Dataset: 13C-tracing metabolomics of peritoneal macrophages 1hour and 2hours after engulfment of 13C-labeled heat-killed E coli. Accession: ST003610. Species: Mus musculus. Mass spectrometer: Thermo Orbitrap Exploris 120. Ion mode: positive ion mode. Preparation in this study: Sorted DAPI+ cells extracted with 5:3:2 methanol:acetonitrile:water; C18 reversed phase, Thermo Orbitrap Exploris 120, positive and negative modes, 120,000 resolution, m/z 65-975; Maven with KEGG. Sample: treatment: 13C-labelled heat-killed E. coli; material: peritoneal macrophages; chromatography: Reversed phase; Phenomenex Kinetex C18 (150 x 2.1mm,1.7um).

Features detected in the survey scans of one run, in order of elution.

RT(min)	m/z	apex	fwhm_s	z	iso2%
0.61	430.067	2.9e5	1	-	-
0.61	155.043	2.2e5	1	-	-
0.61	386.103	2.1e5	1	-	-
0.61	140.068	1.8e5	4	-	-
0.61	295.932	1.7e5	1	-	-
0.61	235.093	1.6e5	1	-	-
0.61	332.987	1.5e5	1	-	-
0.61	131.501	1.5e5	1	-	-
0.61	217.082	1.5e5	1	-	-
0.61	289.023	1.5e5	1	-	-
0.61	105.111	1.2e5	1	-	-
0.61	222.029	1.2e5	1	-	-
0.61	353.052	9.0e4	2	-	-
0.61	124.531	8.7e4	1	-	-
0.61	257.074	8.2e4	1	-	-
0.61	151.048	8.1e4	1	-	-
0.61	446.041	8.1e4	1	-	-
0.61	403.029	8.0e4	2	-	-
0.61	207.098	8.0e4	2	-	-
0.61	238.045	7.4e4	1	-	-
0.61	204.995	7.1e4	1	-	-
0.61	305.949	5.6e4	2	-	-
0.61	258.110	8.9e5	1	-	-
0.61	227.944	8.7e5	2	-	-
0.61	295.000	8.0e5	1	-	-
0.61	130.050	7.4e5	1	-	-
0.61	163.978	6.3e5	1	-	-
0.61	90.055	6.3e5	1	-	-
0.61	283.019	5.1e5	3	1	-
0.61	420.015	4.4e5	1	-	-
0.61	120.066	4.1e5	1	-	-
0.61	374.941	3.5e5	1	-	-
0.61	441.997	3.5e5	1	-	-
0.61	332.956	3.5e5	1	-	-
0.61	398.033	3.3e5	1	-	-
0.61	392.977	2.9e5	1	-	-
0.61	436.941	2.8e5	1	-	-
0.61	203.150	2.8e5	1	-	-
0.61	229.941	2.6e5	2	-	-
0.61	463.979	2.4e5	1	-	-
0.61	414.959	2.2e5	1	-	-
0.61	220.968	1.9e5	1	-	-
0.61	325.005	1.8e5	1	-	-
0.61	110.027	1.7e5	1	-	-
0.61	273.019	1.7e5	1	-	-
0.61	432.900	1.6e5	1	-	-
0.61	116.034	1.5e5	1	-	-
0.61	376.938	1.3e5	1	-	-
0.61	452.915	1.3e5	1	-	-
0.61	88.039	1.3e5	1	-	-
0.61	201.934	1.3e5	1	-	-
0.61	318.978	1.2e5	1	-	-
0.61	390.915	1.2e5	1	-	-
0.61	245.915	1.1e5	1	-	-
0.61	494.900	1.1e5	1	-	-
0.61	346.987	1.0e5	1	-	-
0.61	361.833	1.0e5	1	-	-
0.61	104.071	1.0e5	1	-	-
0.61	434.897	1.0e5	1	-	-
0.61	253.008	1.0e5	3	-	-
0.61	185.032	9.8e4	1	-	-
0.61	187.958	9.8e4	2	-	-
0.61	316.055	8.2e4	1	-	-
0.61	401.820	7.9e4	1	-	-
0.61	176.103	7.7e4	1	-	-
0.61	222.968	7.4e4	1	-	-
0.61	152.032	6.6e4	1	-	-
0.61	193.983	6.2e4	2	-	-
0.61	187.955	6.0e4	1	-	-
0.61	319.949	5.6e4	2	-	-
0.61	451.998	5.1e4	1	-	-
0.61	216.063	4.8e4	2	-	-
0.61	429.841	4.1e4	2	-	-
0.62	289.945	9.9e5	2	-	-
0.62	285.903	5.5e5	1	-	-
0.62	251.037	3.6e5	1	-	-
0.62	128.018	3.3e5	2	-	-
0.62	305.919	3.2e5	2	-	-
0.62	347.903	2.8e5	2	-	-
0.62	243.918	2.7e5	1	-	-
0.62	287.900	2.7e5	2	-	-
0.62	409.904	1.9e5	2	-	-
0.62	345.859	1.9e5	1	-	-
0.62	343.862	1.8e5	2	-	-
0.62	301.877	1.8e5	1	-	-
0.62	114.066	1.7e5	1	-	-
0.62	339.021	1.5e5	1	-	-
0.62	127.025	1.3e5	1	-	-
0.62	303.874	1.3e5	1	-	-
0.62	102.055	1.2e5	2	-	-
0.62	363.877	1.2e5	1	-	-
0.62	369.885	1.0e5	2	-	-
0.62	403.817	9.8e4	2	-	-
0.62	349.900	9.8e4	2	-	-
0.62	311.927	9.3e4	2	-	-
0.62	207.998	9.0e4	1	-	-
0.62	359.836	8.4e4	2	-	-
0.62	405.862	8.2e4	2	-	-
0.62	297.967	8.1e4	2	-	-
0.62	361.003	7.9e4	1	-	-
0.62	229.980	7.8e4	1	-	-
0.62	163.110	7.8e4	1	-	-
0.62	258.818	7.7e4	2	-	-
0.62	214.969	7.0e4	3	-	-
0.62	102.092	6.8e4	8	-	-
0.62	427.844	6.7e4	2	-	-
0.62	347.856	6.1e4	1	-	-
0.62	365.874	5.7e4	1	-	-
0.62	84.044	5.6e4	3	-	-
0.62	214.051	5.4e4	2	-	-
0.62	365.940	4.8e4	2	-	-
0.62	235.967	4.7e4	2	-	-
0.62	431.886	4.6e4	2	-	-
0.62	291.941	4.6e4	2	-	-
0.62	316.776	4.3e4	1	-	-
0.62	80.948	8.9e5	2	-	-
0.62	192.024	4.7e5	1	-	-
0.62	96.922	3.0e5	2	-	-
0.62	248.197	2.6e5	1	-	-
0.62	205.068	2.6e5	1	-	-
0.62	279.191	2.6e5	1	-	-
0.62	82.945	2.4e5	2	-	-
0.62	158.922	2.3e5	2	-	-
0.62	193.155	2.2e5	1	-	-
0.62	214.006	2.0e5	1	-	-
0.62	87.081	1.9e5	3	-	-
0.62	256.821	1.7e5	2	-	-
0.62	138.907	1.4e5	2	-	-
0.62	311.983	1.2e5	1	-	-
0.62	140.904	1.0e5	2	-	-
0.62	198.862	1.0e5	2	-	-
0.62	296.821	9.7e4	2	-	-
0.62	255.098	9.3e4	1	-	-
0.62	350.049	8.7e4	1	-	-
0.62	112.896	8.6e4	2	-	-
0.62	196.865	8.5e4	2	-	-
0.62	387.922	7.9e4	2	-	-
0.62	192.987	7.9e4	3	-	-
0.62	333.965	7.1e4	1	-	-
0.62	272.795	6.8e4	2	-	-
0.62	271.965	6.5e4	1	-	-
0.62	196.878	5.7e4	2	-	-
0.62	407.859	5.2e4	2	-	-
0.62	208.891	5.1e4	2	-	-
0.62	140.011	5.0e4	6	-	-
0.62	126.019	4.3e4	2	-	-
0.62	336.840	4.2e4	1	-	-
0.62	177.087	4.0e4	2	-	-
0.62	249.156	9.3e5	1	1	-
0.62	180.904	5.8e5	2	-	-
0.62	222.889	3.5e5	2	-	-
0.62	74.060	2.4e5	1	-	-
0.62	323.011	2.3e5	2	-	-
0.62	280.847	1.8e5	2	-	-
0.62	257.147	1.7e5	1	-	-
0.62	238.863	1.5e5	2	-	-
0.62	278.881	1.3e5	2	-	-
0.62	254.824	1.2e5	2	-	-
0.62	224.886	1.1e5	2	-	-
0.62	284.889	1.0e5	2	-	-
0.62	258.865	8.0e4	2	-	-
0.62	80.050	8.0e4	5	-	-
0.62	314.779	7.8e4	2	-	-
0.62	340.803	6.3e4	2	-	-
0.62	318.970	6.2e4	1	-	-
0.62	298.818	5.7e4	2	-	-
0.62	274.839	5.5e4	1	-	-
0.62	320.967	5.2e4	1	-	-
0.62	356.777	5.1e4	2	-	-
0.62	260.862	5.1e4	2	-	-
0.62	300.863	4.8e4	2	-	-
0.62	243.026	4.8e4	6	-	-
0.62	380.970	4.7e4	1	-	-
0.62	83.086	4.3e4	4	-	-
0.62	113.060	4.2e4	8	-	-
0.62	270.798	4.1e4	2	-	-
0.62	182.902	4.0e4	2	-	-
0.63	116.071	9.1e5	1	-	-
0.63	262.907	4.3e5	2	-	-
0.63	122.027	3.5e5	1	-	-
0.63	320.866	1.2e5	2	-	-
0.63	219.027	1.2e5	2	-	-
0.63	282.844	9.9e4	2	-	-
0.63	85.084	9.6e4	3	-	-
0.63	342.847	8.6e4	2	-	-
0.63	382.866	7.9e4	2	-	-
0.63	338.806	6.8e4	2	-	-
0.63	161.092	5.4e4	2	-	-
0.63	240.860	5.2e4	2	-	-
0.63	358.821	5.0e4	1	-	-
0.63	365.105	4.2e4	2	-	-
0.63	404.848	4.2e4	2	-	-
0.63	146.118	6.9e5	1	-	-
0.63	138.055	5.9e4	2	-	-
0.63	240.925	5.3e4	2	-	-
0.64	117.074	2.0e5	1	-	-
0.64	389.973	1.6e5	2	-	-
0.64	121.088	1.1e5	1	-	-
0.64	191.103	5.5e4	2	-	-
0.64	582.061	4.9e4	5	-	-
